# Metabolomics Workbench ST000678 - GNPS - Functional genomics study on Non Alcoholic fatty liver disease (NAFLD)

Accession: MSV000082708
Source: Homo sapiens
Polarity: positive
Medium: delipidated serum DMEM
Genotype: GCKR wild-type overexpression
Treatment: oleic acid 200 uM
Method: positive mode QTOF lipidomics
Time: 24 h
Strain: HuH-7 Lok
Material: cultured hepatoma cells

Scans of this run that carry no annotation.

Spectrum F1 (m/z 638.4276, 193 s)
<mz>638.4261 621.3311 621.2999 603.5314 603.5182 582.2446 582.1931 581.2582 578.2714 526.1798 525.1843 393.0857 337.0320 59.0631</mz>
<RelativeIntensity>100 3 6 4 1 18 1 1 1 7 2 2 2 11</RelativeIntensity>

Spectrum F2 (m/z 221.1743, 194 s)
<mz>203.1842 203.1068 193.1532 179.1245 161.0945 161.0626 151.1055 143.0467 140.0794 137.1002 137.0664 137.0457 133.0991 121.0618 111.0775 102.9672 82.9989 59.0627</mz>
<RelativeIntensity>22 59 57 28 100 46 25 19 18 18 21 18 30 23 46 46 56 41</RelativeIntensity>

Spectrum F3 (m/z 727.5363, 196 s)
<mz>727.5318 667.5176 664.4494 607.4935 443.2682 383.2498 323.2264 309.2095</mz>
<RelativeIntensity>14 100 2 14 15 5 12 11</RelativeIntensity>

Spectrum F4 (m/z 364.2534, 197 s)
<mz>347.3134 347.2996 347.2501 341.2194 329.2982 323.2258 281.2086 255.2658 248.1347 222.1243 151.0915 150.0294 149.0202 123.0803 121.0310 67.0625 57.0724</mz>
<RelativeIntensity>9 1 3 2 12 100 4 4 3 1 3 5 7 1 3 1 2</RelativeIntensity>

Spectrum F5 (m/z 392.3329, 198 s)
<mz>351.3123 280.1609 279.1587 262.1498 250.1958 234.2054 205.2011 205.0875 204.1897 168.0364 167.0339 150.0264 149.0228 122.0330 121.0297 113.1317 71.0876 57.0707</mz>
<RelativeIntensity>2 9 6 3 2 10 2 1 3 7 14 52 100 1 2 3 4 2</RelativeIntensity>

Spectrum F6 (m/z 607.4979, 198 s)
<mz>607.5001 547.3378 547.2479 481.2145 393.2996 336.3225 329.3175 329.2432 329.1549 323.2258 301.1411 272.1838 237.1183 221.1766</mz>
<RelativeIntensity>9 3 8 2 3 5 3 60 2 24 100 9 2 3</RelativeIntensity>

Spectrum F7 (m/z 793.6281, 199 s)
<mz>793.6209 711.4706 408.2963 391.2790 362.2995 294.1638 266.1718 250.1764 249.1693 248.1599 222.1811 221.1733 220.1673 136.0427</mz>
<RelativeIntensity>35 1 100 2 5 2 3 9 1 1 1 11 2 3</RelativeIntensity>

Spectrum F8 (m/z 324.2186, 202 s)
<mz>324.2191 289.1562 282.1800 279.1874 279.1577 279.0895 240.1313 237.1508 223.1013 222.1179 205.0851 195.1135 181.0604 149.0214 139.0120 97.0659 84.0804</mz>
<RelativeIntensity>100 6 6 2 36 2 2 1 9 1 25 2 2 63 2 1 1</RelativeIntensity>

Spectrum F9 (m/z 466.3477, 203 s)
<mz>466.3448 449.3782 449.1228 425.3602 425.3279 425.3113 425.2452 408.3172 408.2977 408.2782 406.2290 383.2570 324.2424 273.2574 223.0676 136.0424 88.1071 59.0625</mz>
<RelativeIntensity>100 10 3 2 10 3 3 8 39 12 10 3 7 1 1 2 1 56</RelativeIntensity>

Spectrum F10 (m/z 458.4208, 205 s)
<mz>458.4241 441.3687 441.3187 423.3606 423.3098 417.2719 412.3695 398.3015 398.2781 394.3548 366.4117 366.3996 315.1862 247.2109 212.2326 153.0169 88.1126 59.0622</mz>
<RelativeIntensity>100 5 16 15 7 3 3 2 2 3 3 2 7 4 2 3 57 7</RelativeIntensity>

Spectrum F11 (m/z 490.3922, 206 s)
<mz>490.3962 473.2910 455.3772 455.3298 431.2414 430.3033 408.1984 391.2944 369.2964 318.1176 184.0724 125.0002 100.1119 88.1113 83.0872</mz>
<RelativeIntensity>100 1 1 2 3 2 1 2 2 3 2 1 19 1 2</RelativeIntensity>

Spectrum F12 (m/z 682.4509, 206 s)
<mz>680.3375 678.4520 673.9376 665.3359 637.3664 637.3285 637.2823 609.2700 545.2554 531.2720 404.3570 353.1897 307.1191 237.1588 133.0912 133.0666 119.0838 59.0626</mz>
<RelativeIntensity>3 4 4 100 12 61 6 13 9 31 3 4 10 5 4 8 9 14</RelativeIntensity>

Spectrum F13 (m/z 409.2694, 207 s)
<mz>392.3270 392.2907 391.2630 349.2402 317.2884 317.2711 299.2773 280.1625 251.1775 221.1738 203.1829 168.0373 167.0356 150.0263 149.0223 136.0415 124.1217 113.1331</mz>
<RelativeIntensity>6 100 5 36 10 6 6 8 5 4 6 6 13 40 99 9 5 8</RelativeIntensity>

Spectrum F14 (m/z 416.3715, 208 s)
<mz>399.3355 399.2592 399.2339 399.1972 398.3573 398.3080 381.3332 381.3086 381.2777 339.2875 177.1146 129.0562 129.0442 120.0836 119.0885 109.0972 101.0592 88.1106</mz>
<RelativeIntensity>100 42 18 18 6 12 30 50 36 25 16 10 7 27 74 10 9 37</RelativeIntensity>

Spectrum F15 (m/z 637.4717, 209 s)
<mz>637.4667 635.4384 628.9482 581.3114 581.2443 525.1716 502.8031 469.1227 449.1488 393.0819 353.1849 341.3448 337.0142 265.1658 221.1354 177.1126 133.0850 89.0592</mz>
<RelativeIntensity>100 4 14 2 45 15 2 5 3 4 4 2 4 2 2 3 5 3</RelativeIntensity>

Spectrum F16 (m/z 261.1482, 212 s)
<mz>201.0730 198.9143 160.0360 159.9992 159.0001 141.0087 140.0024 117.1042 99.9785 98.9743</mz>
<RelativeIntensity>7 29 19 68 26 24 42 6 25 100</RelativeIntensity>

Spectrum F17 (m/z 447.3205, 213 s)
<mz>429.0907 402.3700 373.2501 149.0240 59.0628</mz>
<RelativeIntensity>38 14 22 14 100</RelativeIntensity>

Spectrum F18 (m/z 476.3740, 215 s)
<mz>459.3326 459.2892 458.3891 441.3802 441.3211 441.2948 440.3663 416.2702 394.3020 393.2268 357.1943 326.3177 198.1236 177.1131 133.0822 88.1135 86.1014 86.0721</mz>
<RelativeIntensity>7 93 29 14 22 7 8 11 7 13 19 16 9 14 11 100 12 33</RelativeIntensity>

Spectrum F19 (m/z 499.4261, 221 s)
<mz>499.4244 482.3807 481.3357 439.2319 416.2303 413.2793 413.2668 413.2514 373.9639 338.2539 109.0747 101.1052 59.0618</mz>
<RelativeIntensity>100 7 2 3 2 1 2 3 9 1 1 1 19</RelativeIntensity>

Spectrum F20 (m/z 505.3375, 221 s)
<mz>505.3402 496.8776 496.8497 488.3672 488.2690 385.3851 377.8099 362.2234 333.7845 177.1117 133.0834 133.0624 89.0591 59.0634</mz>
<RelativeIntensity>100 6 2 4 7 1 3 2 2 1 3 2 5 15</RelativeIntensity>

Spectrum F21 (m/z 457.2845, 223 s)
<mz>457.2843 416.2797 401.2271 397.3151 397.2872 397.2546 345.1637 337.2426 331.1477 323.2266 311.1181 289.0940 285.1688 198.9830 173.0421 155.0333 88.1142 59.0635</mz>
<RelativeIntensity>100 5 29 11 25 7 15 9 3 40 3 5 6 2 4 5 3 6</RelativeIntensity>

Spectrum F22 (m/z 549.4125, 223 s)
<mz>549.4153 540.9039 532.3055 532.2724 490.2529 489.2554 489.2258 377.1243 317.1040 271.3167 221.1393 204.9797 164.9167 133.0810 133.0646 128.9509 119.0858 89.0632</mz>
<RelativeIntensity>86 40 13 50 7 100 5 24 21 8 5 10 4 4 6 5 8 7</RelativeIntensity>

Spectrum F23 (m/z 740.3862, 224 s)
<mz>740.3893 738.0342 722.5115 557.4619 414.2656 413.2750 413.2538 381.2992 350.3476 304.0941 241.2398 240.2291 184.0701 88.1133</mz>
<RelativeIntensity>100 1 1 1 3 1 1 1 1 1 1 1 1 13</RelativeIntensity>

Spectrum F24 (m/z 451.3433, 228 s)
<mz>451.3451 434.3729 434.3067 416.1261 410.2518 392.2927 391.3718 391.2921 391.1791 219.1409 88.1177 61.0830 60.0826 60.0651 59.0633</mz>
<RelativeIntensity>100 1 2 1 2 3 1 2 3 1 1 1 4 4 26</RelativeIntensity>

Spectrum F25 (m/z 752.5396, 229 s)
<mz>752.5430 692.2780 611.4725 593.4272 184.0710 59.0633</mz>
<RelativeIntensity>100 1 2 1 12 1</RelativeIntensity>

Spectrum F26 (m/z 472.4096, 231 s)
<mz>472.4122 455.4280 455.3829 455.3391 455.2961 454.3984 454.3398 437.3798 414.2953 414.2802 414.2639 413.2682 412.3540 411.9701 139.0832 102.1294 88.1102 59.0635</mz>
<RelativeIntensity>100 1 1 4 2 1 1 1 1 1 8 26 3 1 2 5 1 17</RelativeIntensity>

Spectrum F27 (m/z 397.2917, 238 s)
<mz>397.2956 379.3493 379.3177 339.1814 338.3488 321.3195 285.1678 227.1339 185.1667 173.0434 171.0829 163.1493 155.0290 137.1508 119.0867 119.0253 88.1122 59.0651</mz>
<RelativeIntensity>100 3 1 2 1 1 20 1 1 12 1 1 11 1 1 1 1 2</RelativeIntensity>

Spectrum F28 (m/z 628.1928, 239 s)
<mz>628.1957 611.1626 593.1827 593.1498 445.1193 429.0876 389.1116 371.0988 355.0690 341.0188 297.0835 281.0501 266.9977 241.0757 238.1556 223.0627 207.0313 73.0488</mz>
<RelativeIntensity>75 3 2 5 27 15 2 100 84 15 7 17 17 3 2 22 5 2</RelativeIntensity>

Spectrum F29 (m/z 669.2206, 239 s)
<mz>669.2261 614.9612 596.3606 413.2999 413.2697 413.2556 279.1646 279.1572 279.1284 279.0906 278.9604 278.9226 278.1500 219.1742 59.0631</mz>
<RelativeIntensity>100 3 19 2 18 10 6 1 8 43 7 1 3 34 8</RelativeIntensity>

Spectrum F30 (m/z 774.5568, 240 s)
<mz>774.5540 757.6049 757.5780 756.5463 738.5107 714.4978 633.5099 633.4816 615.4967 519.3983 414.2714 413.2753 384.3857 185.0760 184.0724</mz>
<RelativeIntensity>100 1 1 14 1 1 1 1 2 1 1 1 1 1 10</RelativeIntensity>
